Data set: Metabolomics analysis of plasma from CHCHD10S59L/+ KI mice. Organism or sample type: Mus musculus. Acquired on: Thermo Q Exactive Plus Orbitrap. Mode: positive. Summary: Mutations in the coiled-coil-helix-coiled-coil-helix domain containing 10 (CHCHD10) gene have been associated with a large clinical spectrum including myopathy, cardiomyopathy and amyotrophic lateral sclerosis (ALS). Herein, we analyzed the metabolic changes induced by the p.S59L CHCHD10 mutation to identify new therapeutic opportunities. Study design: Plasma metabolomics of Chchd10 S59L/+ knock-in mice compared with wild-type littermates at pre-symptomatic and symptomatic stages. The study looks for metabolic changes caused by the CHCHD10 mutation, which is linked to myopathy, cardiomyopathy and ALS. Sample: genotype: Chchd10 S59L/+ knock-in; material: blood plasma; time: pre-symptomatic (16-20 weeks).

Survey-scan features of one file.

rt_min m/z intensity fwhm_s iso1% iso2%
11.42 266.656 4.3e5 2 36 -
11.43 132.102 1.3e6 174 - -
11.43 275.661 6.0e5 2 28 -
11.43 70.066 5.1e5 1 - -
11.44 450.226 2.5e6 4 27 4
11.44 291.119 1.0e6 13 - -
11.44 592.326 5.3e5 5 36 -
11.44 132.066 1.7e6 2 - -
11.44 151.116 5.2e5 148 - -
11.44 112.076 6.3e5 51 - -
11.45 456.237 9.3e5 3 23 -
11.45 158.082 1.4e6 250 - -
11.45 113.964 7.3e5 38 - -
11.45 86.061 6.9e5 53 - -
11.45 442.221 4.9e5 4 26 -
11.45 370.200 4.6e5 4 - -
11.45 70.066 4.6e5 2 - -
11.46 132.066 1.7e6 3 - -
11.46 294.129 4.7e5 5 - -
11.46 202.997 3.7e5 6 - -
11.46 144.982 2.4e6 8 6 44
11.47 496.341 4.9e5 4 21 -
11.47 439.221 4.3e5 3 24 -
11.47 143.082 1.6e6 6 8 -
11.47 130.050 4.5e5 14 - -
11.47 381.875 3.4e5 4 - -
11.48 247.093 6.9e5 7 - -
11.48 119.090 6.0e5 20 - -
11.48 480.237 8.4e5 3 21 -
11.48 243.109 8.4e5 5 11 -
11.48 273.109 4.7e5 13 - -
11.48 102.055 7.8e5 3 - -
11.48 74.097 7.0e5 2 - -
11.48 236.096 4.3e5 7 - -
11.50 466.221 1.5e6 5 - -
11.50 448.211 1.3e6 6 23 -
11.50 550.315 1.0e6 4 - -
11.50 70.066 4.6e5 116 - -
11.51 152.071 8.6e5 5 11 -
11.51 74.097 6.9e5 3 - -
11.51 178.087 3.9e5 5 - -
11.52 464.242 6.6e5 4 27 -
11.52 566.311 6.3e5 8 - -
11.56 175.108 5.8e5 4 - -
11.56 332.157 3.7e5 3 - -
11.56 216.064 1.9e6 4 - -
11.57 452.206 4.3e5 4 22 -
11.58 454.222 4.2e5 4 27 -
11.59 440.206 4.9e5 7 - -
11.60 114.092 5.5e5 56 - -
11.61 462.227 7.4e5 4 24 -
11.62 205.119 3.4e5 12 - -
11.62 129.066 3.4e5 5 - -
11.64 286.141 1.4e6 4 11 -
11.64 426.227 5.4e5 5 25 -
11.65 466.221 7.2e5 4 22 -
11.65 124.087 3.9e5 53 - -
11.66 100.076 5.1e5 36 - -
11.66 147.085 4.1e5 150 - -
11.68 139.098 3.4e5 6 - -
11.70 608.321 5.8e5 7 - -
11.74 198.088 5.1e5 4 10 -
11.75 141.066 2.4e6 5 7 -
11.76 424.211 6.4e5 4 22 -
11.78 141.959 9.6e5 124 - -
11.82 434.195 9.2e5 6 22 -
11.85 428.206 1.4e6 4 20 5
11.85 269.125 4.8e5 4 12 -
11.86 440.242 6.4e5 4 24 -
11.88 448.211 4.0e5 3 22 -
11.89 478.221 7.4e5 4 23 -
11.90 440.206 3.8e5 4 27 -
11.97 570.342 1.1e6 39 - -
11.97 236.150 4.9e5 4 11 -
11.97 61.041 4.9e5 6 - -
11.99 295.177 4.3e5 6 18 -
12.01 286.123 3.6e5 5 16 -
12.02 212.103 1.0e6 4 11 -
12.02 86.061 5.7e5 28 - -
12.02 142.027 4.4e5 8 - -
12.03 104.108 9.3e5 20 - -
12.03 241.155 7.7e5 46 - -
12.03 438.227 5.0e5 4 24 -
12.04 468.237 2.2e6 3 22 5
12.06 61.041 4.8e5 5 - -
12.07 275.161 4.0e5 3 14 -
12.08 147.077 5.3e5 6 - -
12.11 61.041 5.3e5 9 - -
12.11 88.076 1.7e6 150 - -
12.11 229.130 7.2e5 7 - -
12.11 420.179 5.6e5 4 19 -
12.11 475.789 1.0e6 6 58 -
12.11 315.153 5.1e5 5 - -
12.11 113.964 3.9e5 80 - -
12.14 112.076 5.3e5 13 - -
12.22 469.789 5.3e5 6 60 -
12.23 112.076 5.2e5 19 - -
12.25 484.232 3.8e5 4 22 -
12.32 228.135 4.1e5 4 - -
12.32 74.097 7.7e5 119 - -
